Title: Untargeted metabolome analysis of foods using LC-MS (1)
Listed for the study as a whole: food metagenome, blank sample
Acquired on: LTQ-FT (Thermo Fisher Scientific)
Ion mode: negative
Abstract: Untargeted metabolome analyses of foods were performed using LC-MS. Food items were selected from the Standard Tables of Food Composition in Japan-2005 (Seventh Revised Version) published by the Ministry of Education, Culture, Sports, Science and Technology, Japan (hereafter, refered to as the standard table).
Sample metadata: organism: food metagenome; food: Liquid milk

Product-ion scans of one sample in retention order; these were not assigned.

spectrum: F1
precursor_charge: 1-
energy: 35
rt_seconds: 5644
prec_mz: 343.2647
mz: [297.370,302.078,307.382,308.106,309.033,311.370,325.317,326.367,327.251]
height: [3,3,5,3,3,3,100,5,13]

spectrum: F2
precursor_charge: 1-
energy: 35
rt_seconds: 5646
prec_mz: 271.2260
mz: [128.952,165.054,168.109,179.139,193.028,198.035,200.106,201.038,205.070,209.193,211.212,225.117,227.065,228.041,235.179,241.000,251.288,253.260,253.975,256.140,256.960]
height: [4,4,3,3,3,4,4,2,5,2,6,30,55,6,7,2,5,100,2,9,4]

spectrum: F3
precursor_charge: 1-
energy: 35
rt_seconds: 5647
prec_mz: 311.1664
mz: [169.150,170.077,182.975,184.026,197.066,198.044,212.094,224.780,238.925,240.144,249.259,253.087,267.262,293.231]
height: [10,2,100,16,15,5,3,3,4,4,11,3,9,61]

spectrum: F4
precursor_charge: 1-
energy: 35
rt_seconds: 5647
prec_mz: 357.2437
mz: [187.069,201.149,215.177,229.160,261.227,263.325,271.299,285.340,297.368,299.208,313.203,321.755,323.361,325.316,339.346,341.400]
height: [2,3,6,3,2,4,2,7,4,5,2,2,4,4,100,17]

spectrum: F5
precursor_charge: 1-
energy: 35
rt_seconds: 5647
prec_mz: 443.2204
mz: [160.071,227.052,231.124,259.214,293.027,297.323,313.358,325.271,335.223,353.366,355.412,378.129,385.418,387.417,389.393,390.937,397.105,399.058,402.992,415.488,424.371,425.293]
height: [8,12,17,7,8,10,12,11,23,20,19,12,10,100,19,12,12,26,7,9,19,35]

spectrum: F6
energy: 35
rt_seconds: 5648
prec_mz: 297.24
mz: [167.207,183.048,183.989,185.013,196.874,197.905,209.154,211.075,212.083,213.206,225.249,233.206,237.098,239.261,253.304,260.124,260.928,261.959,269.103,279.245]
height: [3,59,11,2,4,5,5,5,4,4,7,11,7,4,100,3,3,19,6,48]

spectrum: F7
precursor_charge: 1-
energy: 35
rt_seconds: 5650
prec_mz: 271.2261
mz: [128.065,128.839,154.911,167.108,185.079,187.035,196.974,199.240,211.133,212.885,214.861,222.959,227.220,228.129,229.217,234.759,237.130,240.886,244.195,253.226,254.148,255.135]
height: [6,4,6,4,6,6,11,7,18,4,4,3,33,9,14,8,3,6,9,100,9,24]

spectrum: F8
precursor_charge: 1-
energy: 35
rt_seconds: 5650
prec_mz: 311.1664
mz: [169.121,183.040,184.038,197.113,211.114,212.116,225.174,247.164,249.219,267.190,292.748]
height: [11,100,13,7,3,2,3,4,15,9,9]

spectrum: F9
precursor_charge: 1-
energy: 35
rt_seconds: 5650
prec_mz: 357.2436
mz: [173.161,201.135,215.186,229.236,245.285,257.259,269.097,271.309,285.298,297.244,299.318,323.305,339.279]
height: [2,6,2,2,2,3,2,3,5,2,4,5,100]

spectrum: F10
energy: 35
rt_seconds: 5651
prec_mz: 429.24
mz: [147.125,154.866,247.157,275.153,285.238,295.248,297.339,309.329,325.230,339.273,341.280,357.344,369.770,371.047,377.463,383.258,385.443,391.189,393.272,410.280,411.290,412.332]
height: [13,16,7,8,18,10,8,8,10,63,33,40,18,29,7,26,42,11,13,10,100,17]

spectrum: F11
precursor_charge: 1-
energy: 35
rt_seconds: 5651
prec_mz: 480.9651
mz: [169.013,170.065,218.854,230.956,256.893,281.026,282.037,331.113,331.998,373.267,407.762,409.250,417.719,419.801,435.520,437.383,438.188,446.132,449.290,450.400,463.316,464.324]
height: [35,10,31,14,16,73,37,33,41,14,21,13,18,21,39,26,14,16,35,16,100,76]

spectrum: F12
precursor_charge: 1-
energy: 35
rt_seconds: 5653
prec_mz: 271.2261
mz: [129.174,138.959,152.942,169.057,172.137,195.188,196.997,202.772,211.109,213.181,225.235,227.123,229.162,235.173,251.130,253.203,253.954,255.295,256.118,257.047]
height: [3,4,3,4,2,8,16,5,11,7,81,27,27,25,16,100,2,23,5,6]

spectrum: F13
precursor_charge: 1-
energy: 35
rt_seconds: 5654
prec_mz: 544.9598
mz: [457.260,470.023,481.136,499.364,500.464,527.339]
height: [2,2,100,5,3,6]

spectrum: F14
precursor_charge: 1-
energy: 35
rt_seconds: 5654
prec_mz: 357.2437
mz: [199.062,215.037,243.292,259.239,273.258,287.279,297.236,299.318,313.309,315.204,323.315,339.263,341.282]
height: [4,3,4,4,5,3,2,6,2,6,4,100,27]

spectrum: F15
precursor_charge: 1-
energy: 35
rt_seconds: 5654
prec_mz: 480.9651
mz: [168.875,230.969,281.081,282.112,298.071,330.974,332.218,396.459,401.191,419.183,423.448,437.809,438.818,445.213,446.308,451.256,463.336,464.271,465.068,466.397,467.505,480.970]
height: [51,7,31,59,15,100,30,18,8,9,10,57,19,7,68,7,76,32,7,8,13,20]

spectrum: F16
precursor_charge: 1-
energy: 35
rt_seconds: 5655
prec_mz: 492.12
mz: [219.841,237.258,267.051,375.429,402.781,447.510,449.253,454.291,455.229,456.287,473.216,474.297,475.293,475.937]
height: [3,2,3,3,5,2,4,44,17,100,8,8,7,3]

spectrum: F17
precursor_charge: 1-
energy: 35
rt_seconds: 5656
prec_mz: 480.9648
mz: [168.967,213.141,219.052,230.907,280.968,282.114,331.000,331.861,364.734,423.799,437.454,445.445,449.656,463.212,473.185]
height: [32,2,18,6,100,3,82,3,3,3,2,4,5,6,2]

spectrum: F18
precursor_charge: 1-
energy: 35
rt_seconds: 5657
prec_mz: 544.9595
mz: [461.255,481.149,498.907,524.746,526.696]
height: [3,100,4,3,5]

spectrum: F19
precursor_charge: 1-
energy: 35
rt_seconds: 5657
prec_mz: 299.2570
mz: [183.137,185.135,198.919,239.205,240.851,251.162,253.274,254.222,255.278,261.802,263.990,267.008,280.288,281.256,282.241,283.221]
height: [7,4,4,7,3,5,77,7,34,7,4,2,10,100,5,26]

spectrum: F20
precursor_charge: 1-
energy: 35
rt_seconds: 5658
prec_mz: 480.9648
mz: [168.922,219.056,229.056,256.994,281.125,282.034,331.114,332.138,397.317,420.920,427.276,435.209,435.974,437.686,444.357,446.241,449.533,452.961,463.334,464.537,465.252,479.383]
height: [42,29,18,9,100,40,81,22,9,11,15,37,24,25,10,50,9,16,66,23,11,9]

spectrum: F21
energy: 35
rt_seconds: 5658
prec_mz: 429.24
mz: [172.905,176.076,178.842,263.216,277.342,325.659,334.049,339.273,341.331,343.234,355.173,357.288,369.335,370.167,385.823,387.380,388.690,401.892,407.400,410.472,411.262,413.267]
height: [5,9,5,26,17,9,7,76,62,23,10,6,14,5,17,5,32,14,9,23,100,17]

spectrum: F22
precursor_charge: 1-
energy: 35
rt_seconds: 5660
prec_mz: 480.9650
mz: [168.998,219.064,231.099,233.029,268.944,281.035,281.941,324.045,331.017,332.232,417.122,426.113,435.478,437.290,444.179,445.103,462.650,463.433]
height: [45,30,11,2,2,100,13,2,67,2,2,2,7,4,5,5,6,10]

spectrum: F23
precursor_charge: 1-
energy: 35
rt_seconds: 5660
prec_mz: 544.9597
mz: [481.100,509.532,526.653,527.484]
height: [100,3,4,4]

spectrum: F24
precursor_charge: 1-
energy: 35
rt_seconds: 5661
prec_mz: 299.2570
mz: [185.047,197.022,208.969,255.188,261.886,263.139,263.990,281.272,282.243,283.210]
height: [3,3,2,20,3,11,4,100,6,8]

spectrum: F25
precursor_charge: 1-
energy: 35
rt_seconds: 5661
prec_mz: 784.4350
mz: [454.195,499.160,516.414,580.398,600.371,748.568]
height: [100,3,2,2,2,15]

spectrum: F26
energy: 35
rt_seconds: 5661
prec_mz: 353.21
mz: [243.207,259.230,265.179,281.340,295.303,307.007,309.260,311.193,317.331,335.293,336.748]
height: [3,17,3,2,6,4,3,5,5,100,12]

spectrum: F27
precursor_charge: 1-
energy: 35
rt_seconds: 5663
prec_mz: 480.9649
mz: [168.896,219.024,220.027,231.070,281.044,282.278,331.080,444.912,462.357,463.323]
height: [37,21,2,6,100,4,62,3,5,7]

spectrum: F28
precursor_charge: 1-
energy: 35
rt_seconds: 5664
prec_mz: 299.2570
mz: [167.164,184.028,185.056,199.080,201.053,215.177,221.022,224.943,253.302,254.172,255.261,261.825,263.203,263.893,267.260,280.219,281.301,283.199,283.989]
height: [3,2,6,2,3,2,2,2,52,5,12,4,5,2,4,3,100,7,2]

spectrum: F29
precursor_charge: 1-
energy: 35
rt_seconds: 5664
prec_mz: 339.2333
mz: [169.975,183.017,184.000,197.157,198.058,225.120,239.093,245.223,271.313,275.345,278.879,281.936,295.229,297.158,321.240,322.137,323.359]
height: [2,51,6,6,2,3,6,3,9,7,2,3,6,2,100,3,12]

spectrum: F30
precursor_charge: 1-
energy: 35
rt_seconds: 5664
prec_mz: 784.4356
mz: [454.179,499.477,712.213,748.551,777.989]
height: [100,3,4,14,2]

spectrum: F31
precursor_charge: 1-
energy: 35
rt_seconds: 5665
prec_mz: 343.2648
mz: [273.178,283.166,299.274,311.290,325.243,327.269]
height: [2,2,3,5,100,10]

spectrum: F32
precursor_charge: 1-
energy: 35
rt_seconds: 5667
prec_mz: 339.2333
mz: [169.895,183.022,183.925,196.984,267.229,271.243,275.313,276.927,283.122,295.167,303.342,321.242,322.302]
height: [7,50,12,11,4,14,3,3,2,10,2,100,5]

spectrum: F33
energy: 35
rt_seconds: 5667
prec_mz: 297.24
mz: [167.154,170.198,183.010,184.089,197.032,198.080,211.181,212.139,223.188,225.225,226.132,227.126,237.146,241.242,253.277,254.099,255.173,261.910,279.303,280.719]
height: [3,3,54,7,8,6,3,8,5,13,3,2,6,3,100,3,3,14,59,3]

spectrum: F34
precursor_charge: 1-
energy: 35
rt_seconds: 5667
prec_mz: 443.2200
mz: [161.196,247.242,267.153,284.353,321.367,327.107,337.272,353.159,363.124,374.851,381.130,387.401,388.426,389.391,395.749,397.340,399.476,407.220,417.506,424.787,425.448,427.222]
height: [7,7,5,7,12,8,9,27,7,5,6,100,14,27,5,5,7,20,8,35,56,6]

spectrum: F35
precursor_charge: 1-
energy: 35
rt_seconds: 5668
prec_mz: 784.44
mz: [454.230,721.739,746.486,748.498]
height: [100,5,4,20]

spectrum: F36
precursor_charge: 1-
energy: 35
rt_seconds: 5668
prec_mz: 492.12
mz: [281.338,293.124,295.242,325.186,343.247,388.200,404.023,413.993,420.275,431.702,433.486,446.257,449.163,454.279,455.325,456.371,457.257,474.326,475.568]
height: [3,6,3,4,8,3,3,4,2,5,4,6,4,34,16,100,3,10,15]

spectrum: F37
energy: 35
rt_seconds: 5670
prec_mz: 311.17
mz: [169.106,169.952,182.991,184.046,197.074,198.111,226.088,239.910,249.255,253.244,267.265,293.267]
height: [2,8,100,17,10,6,2,3,14,6,8,35]

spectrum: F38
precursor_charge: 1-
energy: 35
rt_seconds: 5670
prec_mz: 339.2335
mz: [183.051,184.080,197.150,225.186,239.129,271.264,275.305,293.183,295.269,296.034,311.058,321.288,323.224]
height: [48,6,2,5,3,13,4,2,7,2,3,100,11]

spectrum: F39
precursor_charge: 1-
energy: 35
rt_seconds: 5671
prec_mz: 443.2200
mz: [182.914,191.068,199.170,208.888,249.116,253.232,258.967,291.245,293.097,309.321,325.991,334.941,337.183,353.437,355.340,364.742,368.986,387.362,389.216,399.798,407.673,425.321]
height: [12,4,6,5,5,9,6,8,15,11,5,8,5,61,6,6,4,100,21,13,14,37]

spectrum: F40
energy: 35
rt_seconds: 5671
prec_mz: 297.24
mz: [170.901,183.055,184.070,185.075,197.083,197.964,206.902,209.138,212.019,225.114,233.259,235.113,237.018,239.290,240.042,253.281,254.130,259.829,261.844,269.158,279.237,280.119]
height: [3,78,28,3,12,5,3,6,6,16,4,10,4,4,3,100,3,3,20,3,76,3]

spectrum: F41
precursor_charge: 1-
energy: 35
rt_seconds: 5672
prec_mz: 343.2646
mz: [281.289,299.032,311.375,325.307]
height: [2,7,8,100]

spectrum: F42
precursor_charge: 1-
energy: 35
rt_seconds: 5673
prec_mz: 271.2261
mz: [125.006,191.173,204.930,207.152,209.124,211.153,225.221,226.017,226.943,227.902,229.209,235.161,239.250,243.158,253.201,255.188,257.166]
height: [3,4,5,7,10,7,47,2,28,6,10,3,2,20,100,13,2]

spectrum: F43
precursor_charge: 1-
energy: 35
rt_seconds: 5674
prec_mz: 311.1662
mz: [169.955,182.964,184.003,185.173,197.026,198.094,212.095,239.095,247.187,267.300,269.253,293.304]
height: [6,100,13,3,12,5,2,3,3,7,2,25]

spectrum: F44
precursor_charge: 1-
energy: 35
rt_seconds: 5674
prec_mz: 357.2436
mz: [173.096,185.102,187.139,215.206,217.195,229.005,241.034,243.215,257.273,263.216,271.277,285.274,287.319,295.213,297.250,313.303,323.143,339.293,341.302]
height: [4,2,3,2,2,4,3,4,4,3,5,8,2,2,7,5,3,100,21]

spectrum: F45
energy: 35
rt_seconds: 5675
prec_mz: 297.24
mz: [167.077,182.991,183.989,195.206,197.036,197.974,199.135,212.128,223.163,225.228,227.178,237.281,241.154,242.930,253.239,255.242,262.015,279.204,280.945]
height: [2,49,10,4,8,4,3,8,4,10,2,7,2,4,100,3,9,36,2]

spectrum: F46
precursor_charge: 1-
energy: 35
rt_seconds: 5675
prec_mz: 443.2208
mz: [160.956,193.146,214.961,219.183,244.938,257.038,283.137,295.343,325.339,350.334,353.373,355.294,371.315,387.360,388.316,389.425,399.187,404.989,407.162,407.916,425.352,427.138]
height: [4,4,4,10,7,7,5,7,5,6,41,7,5,100,17,18,16,6,27,14,18,7]

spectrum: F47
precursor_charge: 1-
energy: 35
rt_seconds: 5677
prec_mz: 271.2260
mz: [155.180,196.848,209.254,225.254,227.120,235.256,240.995,251.307,253.141,253.947,255.034]
height: [3,2,12,34,25,2,2,7,100,2,19]

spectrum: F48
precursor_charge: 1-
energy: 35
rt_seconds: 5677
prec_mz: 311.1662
mz: [170.070,182.958,184.009,196.974,198.082,213.194,225.145,239.157,247.083,251.017,267.319,282.747,293.251]
height: [5,100,19,12,5,2,3,4,3,4,9,3,31]

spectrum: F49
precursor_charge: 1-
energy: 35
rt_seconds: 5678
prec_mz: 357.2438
mz: [185.094,187.237,211.041,229.126,243.220,257.191,263.325,271.275,285.230,297.219,299.249,313.124,323.400,339.302,341.324]
height: [3,4,2,4,3,8,5,5,6,5,7,3,5,100,20]

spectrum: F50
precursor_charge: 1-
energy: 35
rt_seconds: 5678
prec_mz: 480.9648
mz: [169.108,169.988,281.232,282.208,291.352,322.188,330.986,332.132,358.388,382.966,389.914,420.320,421.376,435.413,436.116,437.357,438.295,445.041,445.841,449.423,463.303,464.448]
height: [34,24,100,62,12,11,28,36,16,35,10,20,12,56,21,13,19,12,12,17,99,33]

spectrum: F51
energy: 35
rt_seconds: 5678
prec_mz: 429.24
mz: [161.961,255.013,260.183,299.208,315.090,323.096,339.260,341.344,342.960,344.928,357.329,361.406,367.404,371.114,383.375,385.451,386.463,393.306,410.288,411.140,412.096,413.063]
height: [12,7,9,9,19,20,60,100,11,7,28,9,12,11,50,39,16,32,21,75,9,10]

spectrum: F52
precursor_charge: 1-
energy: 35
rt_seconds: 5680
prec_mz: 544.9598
mz: [448.388,481.060,509.384,526.699]
height: [3,100,3,6]

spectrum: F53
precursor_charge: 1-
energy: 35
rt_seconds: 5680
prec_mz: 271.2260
mz: [92.955,123.049,143.147,185.032,187.093,191.049,193.059,196.896,209.051,211.182,226.107,227.244,233.213,234.889,239.110,243.198,253.228,255.238]
height: [4,2,3,3,2,2,5,5,10,14,5,34,2,6,5,3,100,6]

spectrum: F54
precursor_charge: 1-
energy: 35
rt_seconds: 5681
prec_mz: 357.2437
mz: [187.242,201.170,215.149,229.060,255.189,271.253,285.067,299.244,313.336,315.287,323.342,339.282,341.265]
height: [2,2,4,3,4,4,2,5,3,3,5,100,14]

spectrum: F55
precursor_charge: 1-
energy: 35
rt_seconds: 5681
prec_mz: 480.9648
mz: [168.972,219.062,231.001,232.751,255.904,281.052,302.873,331.004,332.075,395.318,398.320,425.979,435.473,436.120,437.496,438.288,439.101,445.974,450.422,463.497,464.255,465.328]
height: [43,12,6,6,5,100,4,73,14,10,11,7,14,5,10,15,5,15,4,31,41,16]

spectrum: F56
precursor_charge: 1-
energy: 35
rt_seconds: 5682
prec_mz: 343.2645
mz: [279.039,281.264,299.190,311.247,325.260]
height: [2,3,3,14,100]

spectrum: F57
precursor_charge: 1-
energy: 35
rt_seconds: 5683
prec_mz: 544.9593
mz: [214.964,383.437,455.196,481.123,501.426,508.190,526.237]
height: [2,2,2,100,8,5,3]

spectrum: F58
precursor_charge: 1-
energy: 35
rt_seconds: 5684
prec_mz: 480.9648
mz: [169.012,212.867,219.187,231.056,272.003,281.124,282.102,327.392,331.127,331.995,410.142,424.049,429.964,435.501,436.403,437.842,439.326,446.139,449.433,450.463,463.345,464.435]
height: [32,10,16,17,8,100,70,24,11,12,36,9,11,57,33,82,10,50,21,7,70,11]

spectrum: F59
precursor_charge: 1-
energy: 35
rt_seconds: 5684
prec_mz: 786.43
mz: [301.200,423.100,440.278,454.154,455.244,456.243,502.270,525.536,688.585,696.888,748.466,749.913,750.579]
height: [3,4,2,35,35,100,18,5,7,4,9,8,28]

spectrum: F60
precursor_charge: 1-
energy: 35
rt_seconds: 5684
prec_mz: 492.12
mz: [267.230,342.969,355.899,419.056,434.448,441.669,445.389,447.690,454.247,455.269,456.209,457.212,473.286,474.375]
height: [3,2,2,3,2,3,5,4,33,23,100,3,18,4]

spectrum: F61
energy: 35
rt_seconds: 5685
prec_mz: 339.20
mz: [128.977,169.978,182.976,183.883,196.948,198.172,212.143,223.095,225.087,238.950,245.167,253.256,263.130,271.146,275.242,277.215,278.961,281.030,318.659,321.340,323.204]
height: [2,7,67,8,10,3,3,3,4,3,3,3,3,14,6,4,3,2,3,100,25]

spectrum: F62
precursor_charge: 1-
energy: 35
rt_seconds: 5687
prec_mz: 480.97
mz: [168.919,218.984,281.097,331.103,407.234,419.250,434.192,439.473,445.534,462.418,463.319]
height: [40,15,100,81,2,4,2,3,3,5,17]

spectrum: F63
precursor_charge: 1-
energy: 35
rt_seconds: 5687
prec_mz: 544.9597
mz: [311.202,364.817,397.221,454.374,473.388,479.102,481.044,483.532,498.856,499.527,508.088,509.113,517.789,526.113]
height: [2,2,4,4,3,3,100,3,4,5,3,3,2,4]
